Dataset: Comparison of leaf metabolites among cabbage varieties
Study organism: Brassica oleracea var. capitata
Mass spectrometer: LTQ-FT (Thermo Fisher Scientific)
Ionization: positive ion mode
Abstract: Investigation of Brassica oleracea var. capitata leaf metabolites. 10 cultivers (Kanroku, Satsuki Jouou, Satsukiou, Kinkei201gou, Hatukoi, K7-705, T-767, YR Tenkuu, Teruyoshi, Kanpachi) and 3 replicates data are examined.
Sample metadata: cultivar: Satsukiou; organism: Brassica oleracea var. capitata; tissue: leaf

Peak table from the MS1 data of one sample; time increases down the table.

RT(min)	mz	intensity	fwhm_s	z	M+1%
25.43	1141.654	8.4e3	44	-	-
25.46	469.339	7.3e3	31	-	-
25.51	249.206	1.4e4	24	-	-
25.51	811.902	8.6e3	33	-	-
25.51	818.396	7.7e3	16	-	-
25.51	376.020	6.5e3	15	-	-
25.51	609.372	5.5e3	16	-	-
25.55	948.256	2.2e4	9	-	-
25.55	1120.650	5.7e3	25	-	-
25.58	737.194	1.6e4	13	-	-
25.58	224.185	1.4e4	36	-	-
25.61	308.000	1.3e4	27	-	-
25.65	382.029	2.5e4	18	-	-
25.65	142.097	1.4e4	20	-	-
25.73	978.322	2.1e4	12	-	-
25.73	1118.764	1.1e4	169	1	68
25.73	810.453	1.0e4	43	-	-
25.73	609.234	7.2e3	87	-	-
25.73	726.325	6.2e3	39	-	-
25.77	249.206	1.7e4	14	-	-
25.84	834.407	1.2e4	14	-	-
25.84	819.414	1.1e4	46	-	-
25.84	810.954	9.6e3	372	-	-
25.88	224.185	1.6e4	10	-	-
25.88	818.366	6.0e3	43	-	-
25.91	381.035	2.9e4	61	-	-
25.91	359.745	1.6e4	18	-	-
25.91	469.347	8.1e3	21	-	-
25.91	391.284	5.2e3	10	-	-
25.96	493.116	1.4e4	39	-	-
25.96	376.020	5.7e3	16	-	-
26.00	359.751	1.3e4	28	-	-
26.00	142.097	1.2e4	32	-	-
26.00	834.908	1.1e4	16	-	-
26.03	811.376	2.1e4	256	-	-
26.03	380.037	1.7e4	43	-	-
26.03	249.206	1.7e4	41	-	-
26.03	626.278	7.2e3	18	-	-
26.03	811.439	6.8e3	19	-	-
26.07	306.097	1.5e4	14	-	-
26.07	241.074	1.1e4	74	-	-
26.07	948.313	9.8e3	11	-	-
26.11	308.000	1.9e4	35	-	-
26.11	559.341	5.6e3	14	-	-
26.14	811.876	9.4e3	21	-	-
26.14	609.233	8.0e3	25	-	-
26.19	378.039	4.7e4	72	-	-
26.19	382.029	2.1e4	39	-	-
26.23	377.046	8.2e3	43	-	-
26.27	430.170	3.8e4	11	-	-
26.27	495.113	1.7e4	75	-	-
26.27	1132.736	1.2e4	53	-	-
26.27	850.543	9.9e3	18	-	-
26.27	223.420	9.9e3	23	-	-
26.27	378.017	7.4e3	50	-	-
26.34	142.097	1.9e4	14	-	-
26.34	309.997	1.1e4	55	-	-
26.34	1119.766	7.2e3	21	-	-
26.37	811.902	1.5e4	85	-	-
26.42	1147.756	1.1e4	46	-	-
26.42	1124.607	7.4e3	14	-	-
26.46	470.356	2.7e4	44	-	-
26.46	379.029	1.2e4	94	-	-
26.46	559.340	7.7e3	12	-	-
26.46	640.286	7.2e3	18	-	-
26.46	267.236	6.7e3	11	-	-
26.46	237.187	6.5e3	18	-	-
26.49	224.185	4.6e4	17	-	-
26.49	541.274	8.0e3	27	-	-
26.53	1495.873	1.4e4	71	-	-
26.53	224.182	5.1e3	14	-	-
26.56	540.593	9.4e3	39	-	-
26.60	391.284	6.1e3	9	-	-
26.65	382.029	2.3e4	41	-	-
26.65	539.617	1.2e4	53	-	-
26.68	198.185	1.3e4	83	-	-
26.68	199.029	1.3e4	32	-	-
26.68	1104.704	9.8e3	55	-	-
26.72	833.517	1.6e4	60	-	-
26.72	469.347	1.2e4	18	-	-
26.72	378.017	5.2e3	29	-	-
26.76	541.281	2.3e4	69	-	-
26.76	540.938	9.2e3	35	-	-
26.79	469.339	8.8e3	70	-	-
26.79	1101.736	7.7e3	18	-	-
26.83	610.274	2.2e4	87	-	-
26.83	142.097	1.3e4	35	-	-
26.83	239.212	9.5e3	84	-	-
26.83	726.324	4.6e3	16	-	-
26.91	1102.621	1.1e4	167	-	-
26.91	1119.767	7.2e3	27	-	-
26.91	267.236	4.9e3	21	-	-
26.95	707.217	3.5e4	9	-	-
26.95	493.116	1.7e4	12	-	-
26.95	1124.598	7.7e3	35	-	-
26.98	380.037	1.8e4	19	-	-
26.98	308.000	1.8e4	21	-	-
26.98	269.811	9.6e3	27	-	-
27.04	1118.763	9.2e3	72	-	-
27.04	834.522	8.2e3	21	-	-
27.07	224.185	1.6e4	42	-	-
27.11	199.029	1.1e4	25	-	-
27.11	609.234	7.4e3	80	-	-
27.14	381.035	3.8e4	57	-	-
27.14	811.401	3.1e4	30	-	-
27.14	540.622	7.9e3	20	-	-
27.14	235.185	5.7e3	43	-	-
27.18	469.353	4.5e4	10	-	-
27.18	551.351	2.7e4	18	-	-
27.18	241.074	1.5e4	12	-	-
27.21	309.997	1.5e4	55	-	-
27.26	308.000	1.7e4	25	-	-
27.26	380.041	1.2e4	27	-	-
27.26	1119.655	9.7e3	29	-	-
27.26	324.207	9.1e3	27	-	-
27.30	541.281	2.9e4	46	-	-
27.30	539.623	1.6e4	16	-	-
27.30	199.029	1.2e4	33	-	-
27.30	559.341	7.4e3	28	-	-
27.30	377.046	6.8e3	24	-	-
27.33	540.593	8.2e3	27	-	-
27.37	249.206	1.4e4	23	-	-
27.37	1147.757	1.4e4	19	-	-
27.40	142.097	1.3e4	23	-	-
27.40	610.305	1.0e4	143	-	-
27.40	378.017	8.5e3	39	-	-
27.44	309.997	1.3e4	18	-	-
27.44	608.267	7.5e3	51	-	-
27.44	611.263	6.8e3	57	-	-
27.49	493.117	1.6e4	36	-	-
27.49	726.326	7.7e3	55	-	-
27.49	235.173	7.5e3	149	-	-
27.49	469.363	5.6e3	14	-	-
27.53	812.419	1.2e4	31	-	-
27.53	360.149	8.1e3	12	-	-
27.56	266.232	3.9e4	18	-	-
27.56	224.185	2.0e4	24	-	-
27.56	1101.736	1.0e4	25	-	-
27.56	207.159	7.6e3	41	-	-
27.60	381.035	3.0e4	33	-	-
27.60	850.544	7.9e3	14	-	-
27.60	1141.656	7.5e3	23	-	-
27.60	376.020	4.8e3	32	-	-
27.63	249.206	1.9e4	16	-	-
27.63	579.269	8.9e3	23	-	-
27.63	470.343	7.0e3	25	-	-
27.63	609.178	5.3e3	23	-	-
27.67	308.000	1.3e4	55	-	-
27.72	199.029	1.3e4	49	-	-
27.72	811.877	7.5e3	88	-	-
27.72	818.395	6.0e3	25	-	-
27.76	1119.648	1.5e4	49	-	-
27.76	267.236	6.9e3	35	-	-
27.79	1133.740	9.6e3	71	-	-
27.79	540.939	8.7e3	41	-	-
27.83	495.114	1.6e4	78	-	-
27.83	142.097	1.4e4	37	-	-
27.83	377.046	6.3e3	12	-	-
27.86	380.040	1.0e4	14	-	-
27.86	810.453	8.9e3	169	-	-
27.95	493.116	1.3e4	49	-	-
27.95	1119.767	9.3e3	27	-	-
27.95	1124.603	7.1e3	39	-	-
27.95	545.944	6.6e3	46	-	-
27.95	540.603	6.2e3	16	-	-
27.99	198.185	1.4e4	73	-	-
27.99	657.264	9.9e3	27	-	-
28.02	381.035	3.4e4	32	-	-
28.09	470.357	2.9e4	188	-	-
28.09	382.029	2.7e4	62	-	-
28.09	224.185	2.0e4	10	-	-
28.13	1118.764	1.5e4	67	-	-
28.13	1101.736	1.0e4	23	-	-
28.13	835.533	1.0e4	57	-	-
28.13	235.185	6.7e3	23	-	-
28.18	266.232	4.1e4	47	-	-
28.18	1123.718	9.8e3	46	-	-
28.18	611.262	8.3e3	76	-	-
28.18	686.484	7.9e3	21	-	-
28.18	1101.768	7.0e3	34	-	-
28.22	142.097	9.8e3	33	-	-
28.25	391.284	8.5e3	16	-	-
28.29	378.017	5.4e3	22	-	-
28.32	727.363	2.1e4	86	-	-
28.32	843.453	7.9e3	49	-	-
28.41	640.286	9.5e3	30	-	-
28.45	266.232	4.7e4	30	-	-
28.45	811.902	1.6e4	32	-	-
28.45	217.040	7.3e3	32	-	-
28.48	540.603	9.4e3	26	-	-
28.52	610.273	2.0e4	34	-	-
28.55	381.035	3.3e4	45	-	-
28.55	249.206	1.9e4	30	-	-
28.55	224.185	1.7e4	25	-	-
28.55	236.177	5.2e3	22	-	-
28.55	609.315	4.1e3	21	-	-
28.64	1147.756	1.1e4	41	-	-
28.64	236.185	1.1e4	16	-	-
28.68	382.029	2.5e4	32	-	-
28.68	540.604	1.2e4	23	3	70
28.71	308.000	2.0e4	19	-	-
28.71	142.097	1.6e4	29	-	-
28.71	378.017	7.7e3	205	-	-
28.75	541.281	2.3e4	41	-	-
28.78	1103.626	6.6e3	25	-	-
28.82	382.029	2.3e4	21	-	-
28.82	1123.719	7.5e3	30	-	-
28.87	818.897	6.0e3	16	-	-
28.90	224.185	1.7e4	41	-	-
28.90	469.339	8.7e3	119	-	-
28.90	376.021	6.6e3	98	-	-
28.90	324.207	6.1e3	10	-	-
28.97	1133.741	7.4e3	12	-	-
29.01	249.206	1.7e4	27	-	-
29.13	541.281	2.4e4	76	-	-
29.13	241.074	1.4e4	23	-	-
29.13	726.325	1.0e4	67	-	-
29.17	540.604	6.1e3	22	-	-
29.24	382.029	2.2e4	14	-	-
29.24	1124.600	9.5e3	94	-	-
29.24	377.046	7.1e3	22	-	-
29.27	309.997	1.6e4	64	-	-
29.33	612.289	1.3e4	192	-	-
29.33	1118.793	7.2e3	22	-	-
29.36	493.116	1.3e4	16	-	-
29.36	307.994	6.9e3	16	-	-
29.36	382.036	4.3e3	14	-	-
29.40	224.185	1.4e4	8	-	-
29.43	843.453	1.1e4	59	-	-
29.43	381.028	4.4e3	14	-	-
29.47	382.029	2.5e4	11	-	-
29.55	198.185	1.3e4	9	-	-
29.55	199.029	1.1e4	39	-	-
29.55	726.379	5.6e3	9	-	-
29.59	811.901	1.8e4	39	-	-
29.59	249.206	1.8e4	36	-	-
29.59	224.185	1.4e4	12	-	-
29.59	610.296	1.3e4	21	-	-
29.62	611.263	6.3e3	18	-	-
29.70	381.035	3.2e4	25	-	-
29.73	540.927	8.8e3	89	-	-
29.73	640.286	7.3e3	50	-	-
29.73	1103.631	5.6e3	16	-	-
29.78	382.029	2.3e4	38	-	-
29.78	540.603	1.4e4	37	3	59
29.78	835.534	1.1e4	16	-	-
29.78	266.235	4.7e3	19	-	-
29.85	267.236	8.7e3	35	-	-
29.85	1120.653	6.4e3	16	-	-
29.89	811.401	2.6e4	41	-	-
29.89	405.196	1.4e4	32	-	-
29.89	198.185	1.3e4	69	-	-
29.89	379.045	7.6e3	16	-	-
29.89	1118.793	5.0e3	23	-	-
29.92	224.185	1.6e4	55	-	-
29.92	376.020	8.4e3	22	-	-
29.96	610.260	2.7e4	908	-	-
30.01	249.206	1.6e4	12	-	-
30.01	540.622	6.5e3	41	-	-
30.05	391.283	8.5e3	9	-	-
30.08	199.029	1.4e4	38	-	-
30.08	1101.736	8.1e3	17	-	-
30.08	702.506	7.0e3	9	-	-
30.12	810.874	4.1e4	1451	-	-
30.12	818.412	2.5e4	18	-	-
30.12	1121.728	1.6e4	25	-	-
30.12	309.997	1.3e4	18	-	-
30.12	539.624	1.3e4	14	-	-
30.12	608.267	1.2e4	96	-	-
30.12	469.340	6.6e3	50	-	-
30.15	1126.685	1.1e4	33	-	-
30.15	811.440	6.5e3	25	-	-
30.19	726.377	8.3e3	18	-	-
30.19	835.535	8.1e3	18	-	-
30.24	324.207	7.6e3	18	-	-
30.31	541.615	1.4e4	23	-	-
30.31	378.048	6.2e3	28	-	-
30.35	308.000	1.9e4	18	-	-
30.35	380.041	1.6e4	49	-	-
30.35	834.909	1.3e4	18	-	-
30.38	551.853	2.2e4	60	-	-
30.38	249.206	1.9e4	9	-	-
30.38	377.046	1.0e4	37	-	-
30.38	1118.764	9.9e3	57	-	-
30.38	843.455	9.5e3	25	-	-
30.42	612.289	1.1e4	77	-	-
30.42	1141.655	9.1e3	19	-	-
30.54	726.506	1.2e4	22	-	-
30.54	811.878	7.9e3	123	-	-
30.58	382.029	2.5e4	33	-	-
30.58	308.000	1.1e4	12	-	-
30.58	545.943	9.1e3	21	-	-
30.61	726.390	3.5e4	14	-	-
30.61	819.415	1.0e4	20	-	-
30.61	811.439	8.3e3	18	-	-
30.61	541.272	7.6e3	22	-	-
30.65	691.353	2.2e4	18	-	-
30.70	1133.741	1.1e4	46	-	-
30.70	810.954	5.9e3	14	-	-
30.73	1102.737	9.4e3	14	-	-
30.77	308.000	1.8e4	19	-	-
30.77	702.506	1.3e4	19	-	-
30.77	657.265	9.7e3	33	-	-
30.81	610.273	1.9e4	23	-	-
30.81	626.278	8.6e3	45	-	-
30.84	266.232	4.3e4	159	-	-
30.84	380.022	2.7e4	463	-	-
30.87	249.206	1.7e4	28	-	-
30.87	241.074	1.5e4	68	-	-
30.87	142.097	1.2e4	19	-	-
30.93	541.281	2.2e4	44	-	-
30.93	1123.717	1.0e4	58	-	-
30.93	810.453	9.8e3	55	-	-
30.93	223.428	8.6e3	55	-	-
30.96	309.997	1.5e4	46	-	-
30.96	812.418	1.2e4	39	-	-
30.96	1146.752	1.2e4	44	-	-
31.00	551.330	7.0e3	14	-	-
31.00	540.623	5.9e3	23	-	-
31.05	551.351	2.9e4	19	-	-
31.08	382.029	2.7e4	18	-	-
31.08	379.034	1.7e4	252	-	-
31.12	379.029	1.4e4	166	-	-
31.12	1104.705	1.1e4	31	-	-
31.12	376.021	7.5e3	121	-	-
31.19	469.339	8.1e3	68	-	-
31.22	377.032	1.6e4	263	-	-
31.22	224.185	1.5e4	55	-	-
31.27	308.000	2.1e4	24	-	-
31.27	545.943	1.1e4	14	-	-
31.27	833.500	6.8e3	52	-	-
31.31	1133.740	1.1e4	42	-	-
31.31	609.234	8.4e3	212	-	-
31.31	1102.739	6.6e3	18	-	-
31.34	1126.688	9.9e3	53	-	-
31.34	142.097	9.4e3	24	-	-
31.38	223.436	1.0e4	19	-	-
31.38	1119.767	8.1e3	25	-	-
31.38	235.185	6.4e3	34	-	-
31.41	611.264	7.3e3	31	-	-
31.45	382.029	2.8e4	29	-	-
31.45	309.997	1.2e4	13	-	-
31.45	142.097	8.9e3	17	-	-
31.48	811.919	3.8e4	135	-	-
31.48	610.273	2.2e4	67	-	-
31.56	1119.650	1.4e4	122	-	-
31.56	727.328	6.8e3	15	-	-
31.59	391.284	6.7e3	40	-	-
31.63	640.286	1.3e4	19	-	-
31.63	1141.657	1.2e4	75	-	-
31.66	309.997	1.3e4	55	-	-
31.66	693.448	1.2e4	28	-	-
31.66	266.235	5.0e3	23	-	-
31.70	551.351	2.5e4	13	-	-
31.70	198.185	1.1e4	30	-	-
31.73	308.000	1.5e4	11	-	-
31.77	224.185	1.6e4	15	-	-
31.77	657.265	6.3e3	28	-	-
31.80	142.097	1.5e4	21	-	-
31.84	470.356	3.0e4	134	-	-
31.87	843.453	1.0e4	73	-	-
31.87	223.437	9.8e3	21	-	-
31.91	381.035	3.4e4	21	-	-
31.91	249.206	1.8e4	79	-	-
31.91	810.938	1.6e4	179	-	-
31.91	199.029	1.2e4	79	-	-
31.91	545.944	1.2e4	13	-	-
31.91	376.021	9.2e3	28	-	-
31.95	382.029	2.4e4	34	-	-
31.95	540.938	1.1e4	17	-	-
31.95	726.344	9.6e3	19	-	-
31.95	1147.753	6.4e3	13	-	-
31.98	236.185	9.7e3	23	-	-
31.98	540.927	7.3e3	36	-	-
31.98	1101.765	6.1e3	19	-	-
32.02	611.262	4.8e3	19	-	-
32.05	657.264	1.1e4	9	-	-
32.05	381.026	7.2e3	13	-	-
32.05	1120.651	6.9e3	38	-	-
32.09	1133.742	1.1e4	19	-	-
32.09	811.904	1.1e4	21	-	-
32.09	223.439	8.6e3	38	-	-
32.16	931.429	2.3e4	9	-	-
32.16	1118.795	6.1e3	17	-	-
32.16	1102.738	6.1e3	17	-	-
32.19	1004.499	2.2e4	17	-	-
32.27	551.351	2.8e4	34	-	-
32.27	493.117	1.9e4	178	-	-
32.27	834.407	9.5e3	15	-	-
32.27	1119.768	7.3e3	19	-	-
32.27	540.623	5.8e3	15	-	-
32.30	142.097	1.2e4	28	-	-
32.30	324.207	7.1e3	15	-	-
32.34	833.499	6.8e3	21	-	-
32.37	693.448	1.6e4	64	-	-
32.37	223.442	1.1e4	28	-	-
32.44	223.436	8.3e3	13	-	-
32.48	540.938	8.9e3	21	-	-
32.48	378.017	6.9e3	51	-	-
32.51	381.035	3.0e4	11	-	-
